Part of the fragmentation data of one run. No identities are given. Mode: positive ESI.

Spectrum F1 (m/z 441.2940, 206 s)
strong (>30%): 72.0818 86.0967 171.1486 183.1462 185.1640 231.1696 260.9911 287.0804 296.0921 304.9755 314.9601 332.9647 336.0977 360.9481 360.9663 361.9598 361.9745 366.0888 367.0778 400.9884 401.9945
medium (5-30%): 204.0871

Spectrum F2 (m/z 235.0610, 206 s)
strong (>30%): 195.9902 197.1016 207.0710 218.0430 219.0297 219.0515 221.0462 221.0971 235.0627
medium (5-30%): 145.0651 150.1342 177.0561 179.0805 190.0513 191.0535 192.1033 195.0543 218.0532 218.0801 220.0500 220.1355 222.0508

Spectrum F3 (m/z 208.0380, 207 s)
strong (>30%): 178.0500 193.0733
medium (5-30%): 126.0551 154.0495 165.0419 179.0547 192.0653 194.0763
weak (<5%): 148.0746 164.0337 166.0467 176.0693 180.0626

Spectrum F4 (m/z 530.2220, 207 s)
strong (>30%): 271.1079 354.1172 355.1241 512.1953
medium (5-30%): 136.0634 162.0390 201.0968 203.0785 229.0996 243.1094 244.1140 247.1033 289.1203 315.0669 356.1202 356.1358 386.1401 397.2035 402.1450 454.1004 494.1965 513.1927

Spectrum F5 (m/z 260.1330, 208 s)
strong (>30%): 167.0692 190.0869 196.1319 210.1428 233.0641 246.1136 260.1310
medium (5-30%): 55.0506 167.0810 178.0825 178.1222 180.0621 185.0741 205.1057 214.1460 224.1651 230.1786 242.0439 242.0956 242.1719 244.0629 246.0358

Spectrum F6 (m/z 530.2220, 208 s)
strong (>30%): 355.1208 397.1974 398.1919
medium (5-30%): 270.1014 288.1250 309.0827 335.1083 341.1354 356.1266 360.0973 366.0934 380.1734 386.1449 399.1886 400.1595 402.1403 416.0855 429.1428 497.1859 512.1844 513.1848 515.1415

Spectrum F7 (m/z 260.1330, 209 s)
strong (>30%): 141.0654 178.0830 187.0785 190.0837 196.1191 196.1318 214.1325 214.1483 217.0887 232.1059 242.1748 246.1116
medium (5-30%): 120.0452 178.1243 197.1003 205.0573 213.0986 215.1446 218.0221 224.1641 230.1772 232.1250

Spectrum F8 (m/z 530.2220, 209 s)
strong (>30%): 354.1196 355.1232
medium (5-30%): 180.0647 270.0966 341.1333 356.1239 397.1986 398.1998 530.2205
weak (<5%): 154.0861 194.0807 199.1816 212.0787 277.1085 286.0278 288.1204 301.0666 306.1420 360.0964 380.1635 512.2111 515.1403

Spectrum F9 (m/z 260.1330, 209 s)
strong (>30%): 141.0670 202.1396 218.0261 232.1026 233.1176 246.1152 260.1356
medium (5-30%): 120.0408 177.1333 178.0890 180.0660 190.0858 202.1485 203.0611 204.0681 205.0516 205.0819 217.0264 222.0788 228.0395 236.0688 244.1229

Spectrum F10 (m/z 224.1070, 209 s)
strong (>30%): 151.1270 168.0520 178.1207 180.1396 212.1231
medium (5-30%): 91.0596 147.1151 149.0741 150.0572 150.0927 169.0783 182.1552 196.1250 196.1379 206.1116 207.0562 208.0158 208.1276 209.0589 210.1063

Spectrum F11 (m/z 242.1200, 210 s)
strong (>30%): 78.0467 105.0712 135.0502 182.1536 196.1309 198.1422 199.0768 200.1667 202.0942 213.0955 215.1123 216.1028 217.0504 224.1183 242.1172
medium (5-30%): 83.0694 174.0502 197.0609 200.0374 201.0917 224.1304 225.1667

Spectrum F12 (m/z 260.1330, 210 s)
strong (>30%): 180.0640 188.1240 200.1636 232.0616 233.1162 245.0315 246.1138
medium (5-30%): 86.0920 145.1044 148.0433 177.1309 191.0948 201.0964 204.0873 205.1213 213.1605 215.1051 224.1612 242.1760 244.1329 245.0555 245.0959

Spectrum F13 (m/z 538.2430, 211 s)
strong (>30%): 86.0930 136.0773 229.1592 380.1220 438.1432 479.2313
medium (5-30%): 70.0639 140.0730 211.1455 215.1377 222.0727 224.0434 337.0648 346.1319 376.1841 407.1515 439.1462 440.1436 460.1785 476.2549 496.1534 508.2521

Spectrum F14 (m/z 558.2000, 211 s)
strong (>30%): 340.1183 354.1008 358.1354 374.1262 377.1502 382.1005 386.1472 400.1002 412.0983 429.0504 498.1329 499.1200 499.1465 539.1632 540.1689 541.1761 541.2231 542.1329 542.1803
medium (5-30%): 383.1018 424.0919 529.1481

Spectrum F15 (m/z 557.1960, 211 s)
strong (>30%): 358.1280 374.1193 384.1088 386.1441 400.1024 457.1300 498.1333 499.1273 539.1673 540.1686 541.1672 541.2170
medium (5-30%): 254.0880 358.1537 428.0999 429.0579 430.2253 440.1034 457.1003 496.1140 539.2622 541.1433

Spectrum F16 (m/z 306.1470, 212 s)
strong (>30%): 222.0401
medium (5-30%): 166.0495 167.0335 194.0448 204.0292 223.0435 250.0350 260.1288 278.0659 288.0508
weak (<5%): 139.0387 176.0351 205.0331 222.0793 232.0599 242.1735 250.0713 251.0366 260.0557 260.1854 288.1812 289.0539

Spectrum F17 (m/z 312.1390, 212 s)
strong (>30%): 296.0920
medium (5-30%): 147.1167 164.1423 224.1632 252.1616 266.1773 268.0976 270.1704 286.1033 297.0953 312.1384
weak (<5%): 91.0566 119.0887 168.1024 182.1538 206.1530 242.1748 253.1606 267.1793 271.1749 295.0754 298.0703

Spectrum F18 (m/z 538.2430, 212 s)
strong (>30%): 135.0411 197.1322 215.1394 216.1440 229.1554 354.0979 382.1000 438.1343 538.2474
medium (5-30%): 70.0666 86.0985 169.1364 222.0761 222.0956 282.0735 295.0658 310.2074 333.1628 368.1169 384.0991 443.1092 481.1288

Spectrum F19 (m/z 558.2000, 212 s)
strong (>30%): 386.1472 429.0502 445.1349 499.1739
medium (5-30%): 135.0445 211.1054 285.1393 314.1028 384.1057 387.1473 400.1083 446.1443 453.1660 459.1257 498.1361 500.1834 527.2043 529.1392 539.1663 541.1132 541.1790 542.1932

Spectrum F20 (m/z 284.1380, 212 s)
strong (>30%): 204.0289 224.1649 242.1745 260.0566
medium (5-30%): 109.0660 176.0386 178.1238 192.1344 210.1487 220.1378 224.1225 228.1583 238.1433 242.0447 245.0593 246.1736 252.1630 254.1733 266.1013 268.1098 270.0383 270.1708

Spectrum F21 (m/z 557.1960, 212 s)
strong (>30%): 386.1486 400.1035 416.1351 445.1386 499.1703
medium (5-30%): 79.0490 270.1202 340.0846 384.1162 398.0984 401.1039 412.1049 426.0932 446.1343 453.1729 454.1533 455.1949 498.1347 500.1708 539.1603 539.1799 542.2070

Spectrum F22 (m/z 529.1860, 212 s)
strong (>30%): 354.1191 355.1240 366.1207
medium (5-30%): 366.0821 367.1259 397.1981 398.1112 398.2035 498.1587 512.1484 512.1987 513.1506
weak (<5%): 326.1117 338.0914 351.0598 399.1037 416.1353 421.0725 494.1320 499.1670 512.2260 513.1965

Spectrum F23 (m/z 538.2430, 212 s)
strong (>30%): 215.1386 382.0995 410.0981 538.2377
medium (5-30%): 70.0678 86.0987 180.1047 183.1489 206.1523 211.1445 268.1032 268.1522 296.1915 310.1123 354.0917 354.1074 438.1495 465.1708 493.2337 493.2490 521.2031 522.2159

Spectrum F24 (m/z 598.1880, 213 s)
strong (>30%): 499.0887
medium (5-30%): 201.0187 453.0838 481.0775 500.0935 501.0953
weak (<5%): 140.0700 203.0340 229.0524 231.0641 257.0451 277.0689 397.0564 425.0516 454.0833 463.0630 471.0930 472.0910 478.1103 482.0801 488.0981 580.1423

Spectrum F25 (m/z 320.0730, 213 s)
strong (>30%): 277.0600 302.1035
medium (5-30%): 138.0173 154.0831 180.0638 183.0272 259.0480 260.0562 261.0374 277.1939 278.0455 278.0676 279.0431 284.0925 289.0357 303.0210 303.1050 304.1102 304.1547 306.0367
weak (<5%): 192.0992 256.0966

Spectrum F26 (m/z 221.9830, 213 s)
strong (>30%): 139.0404 167.0331 178.1238 196.1329 204.0299 206.1171
medium (5-30%): 110.0249 110.0597 139.0313 166.0505 168.0396 179.1269 180.1433 183.0067 183.0302 193.0784 194.0814 205.0356 206.0828 207.0298 207.0992 207.1163

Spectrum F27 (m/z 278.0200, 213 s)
strong (>30%): 168.1000 201.0454
medium (5-30%): 113.0480 166.0500 194.0802 195.0827 204.0276 207.0630 221.1059 222.0412 222.0762 232.0490 232.1355 236.0227 237.0311 250.0685 259.0464 260.0536 260.1299 262.1093 262.1480 263.0532

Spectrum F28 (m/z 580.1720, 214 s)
strong (>30%): 140.0717 214.1429 298.0728 301.0659 328.1221 338.1575 340.0826 341.1028 353.0651 355.0638 395.0708 453.0745 476.1175 481.0719 520.1231 521.1237 533.1271 534.1290 544.1225 562.0950 562.1802 562.2288

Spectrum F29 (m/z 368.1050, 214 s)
strong (>30%): 194.1181 210.0726 297.0784 308.2252 311.0581 323.0911 323.1699 325.1165 326.1280 326.2099 326.2332 327.0761 328.1678 340.0815 340.1279 351.0794 351.0972 351.1187 351.1976 352.1088 353.1118 354.2186

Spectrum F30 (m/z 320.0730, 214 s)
strong (>30%): 138.0165 192.1035 194.0799 211.0721 233.0774 259.0482 262.0683 276.2424 277.0574 277.0820 277.1842 278.1839 281.0528 295.1062 302.0965 302.1138 303.1054 304.1094 304.1523 305.0493 305.0834 306.0398

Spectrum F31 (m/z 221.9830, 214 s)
strong (>30%): 136.0628 139.0325 161.0486 167.0344 189.0446 194.0814 204.0301 207.0553
medium (5-30%): 107.0454 142.0101 177.0733 179.0736 179.0881 180.0607 183.0275 189.0541 197.1207 205.0480 206.1102 206.1226 208.0555 208.1001

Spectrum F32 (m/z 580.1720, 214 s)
strong (>30%): 338.1604 392.1134 408.1069 410.1256 563.2974
medium (5-30%): 84.0792 129.1010 140.0672 310.1099 312.1382 335.0586 374.1109 409.1164 489.1291 520.1145 520.1381 521.1316 521.2333 535.2265 561.2466 564.3058 565.1947

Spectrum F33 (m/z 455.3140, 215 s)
strong (>30%): 86.0975 183.1514 185.1644 211.1461 342.2382
medium (5-30%): 70.0645 86.0881 199.1743 199.1869 212.1502 213.1650 227.1769 233.0883 245.1840 354.1042 381.0953 408.0756 411.1653 421.1353 437.1253 437.2630 438.2776

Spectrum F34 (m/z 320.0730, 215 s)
strong (>30%): 259.0618 260.0684 278.0670 295.0967 304.1508 305.0795
medium (5-30%): 134.0926 139.0388 193.0643 211.0713 239.0695 249.0887 253.0508 277.0892 279.1007 284.1862 295.0521 301.0777 304.1198 306.0237 306.0835 320.0750

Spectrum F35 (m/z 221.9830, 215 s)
strong (>30%): 161.0459 189.0405 207.0531
medium (5-30%): 94.0684 133.0528 139.0343 162.0518 164.1438 166.0498 167.0349 180.0929 182.1480 190.0475 192.0275 193.0288 194.0798 195.0801 196.0761 203.0315 204.0274 205.0102 205.0703

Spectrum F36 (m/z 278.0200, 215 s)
strong (>30%): 201.0468
medium (5-30%): 120.0808 154.0893 168.1031 179.0728 192.0497 195.1192 218.1118 221.0428 222.0736 234.0685 234.1125 235.0510 235.0660 236.1385 238.1031 241.0178 246.1433 260.1312 260.1682 262.1474 264.0850

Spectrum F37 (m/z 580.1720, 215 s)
strong (>30%): 563.2963 564.2980
medium (5-30%): 129.0952 206.0846 294.0928 316.0772 327.1580 338.1550 392.1151 392.1289 408.1094 418.0711 464.2277 465.1755 468.1027 495.0844 516.1448 527.2684 529.2158 534.1852 546.2903 562.1686

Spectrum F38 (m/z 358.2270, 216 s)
strong (>30%): 294.2430 312.2541 340.2477
medium (5-30%): 276.2260 295.2458 296.2544 313.2579 341.2528
weak (<5%): 67.0536 104.0332 133.0997 161.0952 238.1441 239.2045 266.2497 276.2403 287.0613 296.2697 316.1709 322.2425 333.0774 341.2386

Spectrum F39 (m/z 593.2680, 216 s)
strong (>30%): 533.2211
medium (5-30%): 361.1489 439.1739 473.1919 473.2124 534.2249 575.2361
weak (<5%): 462.1807

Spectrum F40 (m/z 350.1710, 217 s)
strong (>30%): 331.1956 331.2291
medium (5-30%): 147.1166 201.1697 210.1493 211.1512 224.1654 225.1686 227.1834 229.1629 243.1792 253.1614 267.1801 271.1725 285.1869 289.1849 295.2066 308.2236 313.2141 332.1985 332.2323 336.2001

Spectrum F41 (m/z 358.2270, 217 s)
strong (>30%): 294.2431 312.2534 340.2469
medium (5-30%): 120.0818 133.1022 136.0743 194.1190 238.1401 238.1529 241.0971 252.1602 256.0903 268.0984 269.0911 276.2327 287.1050 295.2417 298.1641 313.2538 316.1751 322.2379 341.0670

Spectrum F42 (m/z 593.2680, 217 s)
strong (>30%): 533.2211
medium (5-30%): 111.0786 154.0869 255.0942 281.0953 300.1275 337.1135 351.1385 352.1295 361.1467 366.0870 368.1075 421.1638 422.1826 452.1392 462.0564 473.1927 498.1096 525.2022 534.2158 535.2165 575.2432

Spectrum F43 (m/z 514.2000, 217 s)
strong (>30%): 86.0980 344.1249 368.1337 499.0871 514.2002
medium (5-30%): 135.0418 185.1637 188.0695 199.1837 205.0996 227.1678 257.0420 284.1934 304.1667 338.1601 339.1632 369.1367 381.1410 382.1852 470.2346 480.1474 500.0826

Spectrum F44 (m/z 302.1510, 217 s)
strong (>30%): 238.1434 242.1741 286.0343 302.1551
medium (5-30%): 178.1235 196.1320 200.1614 204.0324 214.1121 220.1321 222.0391 224.0377 238.1813 242.1373 243.1775 256.1913 257.1942 259.0799 265.0610 284.1843 285.1462 288.1339

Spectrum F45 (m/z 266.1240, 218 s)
strong (>30%): 210.1494 224.1656 250.1074
medium (5-30%): 133.1025 145.0917 150.0543 178.1217 182.1572 206.1169 206.1567 208.0950 210.1048 220.1288 222.0748 222.1100 224.1238 228.0801 241.0837 247.0231 248.0900 248.1206 251.1123

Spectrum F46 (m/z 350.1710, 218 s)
strong (>30%): 331.1953
medium (5-30%): 196.1034 197.1351 207.1223 221.1356 239.1449 243.1780 248.0882 271.1730 285.1856 288.0472 289.1865 304.1565 308.0894 320.0764 331.2299 332.0948 332.1107 332.1494 332.1985 333.1394 334.0870

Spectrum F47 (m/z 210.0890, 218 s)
strong (>30%): 91.0505 94.0675 95.0515 105.0638 129.0609 153.0714 171.0568 171.0711 177.0425 179.0379 182.1503 184.0922 185.0659 191.0343 192.0258 192.1342 193.0549 194.0221 194.0759 194.1190 194.1564 198.1005

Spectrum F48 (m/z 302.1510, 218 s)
strong (>30%): 196.1326 220.1350 238.1436 242.1736 286.0362
medium (5-30%): 110.0626 178.1244 197.1436 222.0391 224.1618 238.1755 242.1403 245.0738 256.1923 260.1856 262.0475 266.1747 276.2380 283.2472 284.1537 284.1924 287.0894

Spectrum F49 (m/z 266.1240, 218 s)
strong (>30%): 178.1232 206.1170 220.1303 221.1342 224.1301 224.1725 248.0939 250.1070
medium (5-30%): 110.0578 124.0748 150.0513 150.0602 189.0854 206.0960 224.0455 224.1566 226.0972 226.1063 247.0238 249.0779 252.1604 252.2377

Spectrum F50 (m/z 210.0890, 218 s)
strong (>30%): 100.0371 140.0498 149.0656 167.0394 167.0563 169.0571 171.0593 180.0859 181.0541 183.0356 183.0825 184.0884 191.0245 191.0336 194.0703 194.0848 194.1189 195.0240 195.0883 196.1207
medium (5-30%): 135.0425 172.0595

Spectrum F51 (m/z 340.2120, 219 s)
strong (>30%): 294.2429 322.2382
medium (5-30%): 276.2322 278.2469 279.2467 295.2445 296.2467 296.2636 304.2298 312.2515 323.2291 323.2461 325.1138 340.2075
weak (<5%): 194.1523 210.0544 298.0877 306.2120 313.2560 321.2206 324.2482 325.0738

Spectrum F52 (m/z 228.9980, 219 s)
strong (>30%): 133.0653 183.0483 210.1507 211.0520
medium (5-30%): 91.0536 103.0553 105.0688 115.0553 119.0514 140.0686 155.0488 155.0863 159.0421 161.0587 162.0622 163.0040 182.1545 187.0399 188.0693 202.0929 213.0749 215.0378

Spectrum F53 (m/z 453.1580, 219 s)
strong (>30%): 307.1663 308.1113 365.1851 391.1677 409.1817 435.1576 436.1588 453.1573
medium (5-30%): 70.0658 210.1164 217.1349 234.1130 246.1108 306.1025 341.1001 362.1719 366.1880 380.1590 392.1668 410.1760 435.2473 438.1516

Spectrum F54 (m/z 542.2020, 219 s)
strong (>30%): 368.1362
medium (5-30%): 243.1115 271.1078 289.1182 369.1388 494.1916 512.2023
weak (<5%): 158.0587 201.1028 203.0808 247.1093 257.0930 290.1212 354.1201 355.1279 370.1403 395.1266 411.2110 484.2056 495.1941 513.2059 526.2213

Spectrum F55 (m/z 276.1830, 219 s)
strong (>30%): 124.0532 201.0479 216.1050
medium (5-30%): 109.0307 125.0611 177.0968 190.0867 195.0133 217.0802 218.1022 219.0605 220.0925 220.1355 232.2072 234.1497 244.1027 246.1449 248.1310 250.1347 259.0879 260.1290 260.1649

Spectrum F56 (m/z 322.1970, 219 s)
strong (>30%): 205.1058 262.1402 269.0819 278.2540 296.0562 297.0722 304.1168 304.1475 304.2184 305.0573 307.0704 322.1949
medium (5-30%): 206.1250 220.1140 229.1543 238.1447 241.0848 275.1122 280.0756 283.0990 296.0811 306.1553

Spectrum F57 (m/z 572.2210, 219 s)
strong (>30%): 354.0969 539.1669 540.1689
medium (5-30%): 284.0920 294.0759 296.0905 326.1017 355.0997 356.1111 382.0929 383.0937 384.1022 440.0923 477.1275 493.1638 541.1721
weak (<5%): 268.0964 297.0956 310.0731 336.0858 511.1698 521.1586

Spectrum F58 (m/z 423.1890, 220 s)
strong (>30%): 68.0490 86.0935 120.0788 218.0853 223.1133 233.1591 256.0617 292.2547 311.1035 319.1611 337.0606 345.1223 362.1236 379.0862 388.1261 390.1163 390.1382 391.1253 398.1466 406.2495 407.2208 408.1412

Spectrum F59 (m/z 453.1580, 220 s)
strong (>30%): 149.0593 154.0873 203.1033 233.1343 241.0730 265.1611 275.1339 308.1029 333.1658 366.0906 369.1048 392.2057 410.1626 423.1544 435.0671 435.1602 435.1908 435.2466 435.3396 436.1976 438.1337 438.1857

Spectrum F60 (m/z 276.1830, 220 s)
strong (>30%): 201.0474
medium (5-30%): 83.0137 99.0456 125.0538 139.0491 174.0831 195.0155 197.1695 202.0496 216.0922 217.0482 231.1161 241.0150 246.0134 258.1488 259.0293 259.0988 260.1278 261.1648

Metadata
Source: Lecanicillium psalliotae
Instrument: Xevo TQ MS
Sample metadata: medium: brown rice; strain: H35
Data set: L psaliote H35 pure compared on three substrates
